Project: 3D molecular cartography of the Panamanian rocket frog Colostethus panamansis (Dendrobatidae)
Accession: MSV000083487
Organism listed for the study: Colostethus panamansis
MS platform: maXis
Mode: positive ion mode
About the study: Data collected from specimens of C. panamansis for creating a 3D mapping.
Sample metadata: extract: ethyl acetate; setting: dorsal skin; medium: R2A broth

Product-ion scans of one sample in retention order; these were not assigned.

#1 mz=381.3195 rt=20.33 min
112.084; 198
126.101; 156
234.132; 469
236.152; 127
279.199; 126
291.194; 666
292.201; 293
336.257; 774
337.257; 275
381.319; 999

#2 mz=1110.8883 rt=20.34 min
158.979; 230
226.974; 894
362.960; 714
430.951; 999
498.942; 408
566.942; 470
634.932; 446
702.923; 419
703.928; 166
770.916; 243

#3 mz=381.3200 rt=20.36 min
126.100; 205
180.118; 125
225.180; 135
234.133; 220
236.148; 135
279.193; 230
291.194; 521
292.200; 230
336.258; 778
381.321; 999

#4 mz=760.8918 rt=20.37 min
158.978; 216
167.993; 87
216.942; 435
218.938; 92
226.971; 999
242.949; 79
352.929; 180
362.951; 129
420.923; 142
430.957; 93

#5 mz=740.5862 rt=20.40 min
120.977; 243
164.022; 999
226.971; 455
577.567; 508
578.576; 177
599.549; 532
600.556; 308
603.584; 216
697.543; 334
740.585; 277

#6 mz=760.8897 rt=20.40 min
216.943; 375
218.939; 125
226.971; 999
284.935; 68
352.928; 149
354.922; 100
420.919; 86
422.908; 69
430.964; 91
506.306; 130

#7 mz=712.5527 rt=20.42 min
120.978; 308
164.021; 999
413.248; 241
549.539; 969
550.538; 315
571.525; 586
573.547; 210
575.558; 500
669.499; 459
712.554; 596

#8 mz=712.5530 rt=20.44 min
120.976; 471
164.021; 999
549.536; 498
550.540; 276
571.521; 606
573.530; 250
575.560; 274
669.503; 324
671.519; 194
712.546; 459

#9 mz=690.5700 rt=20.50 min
237.244; 57
239.259; 85
280.287; 62
311.284; 31
547.526; 135
548.520; 30
549.539; 999
550.543; 401
551.554; 297
552.556; 55

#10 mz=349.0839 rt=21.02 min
110.044; 87
136.069; 189
137.058; 999
138.066; 107
206.031; 81
206.127; 84
216.006; 86
238.894; 92
289.003; 94
332.233; 79
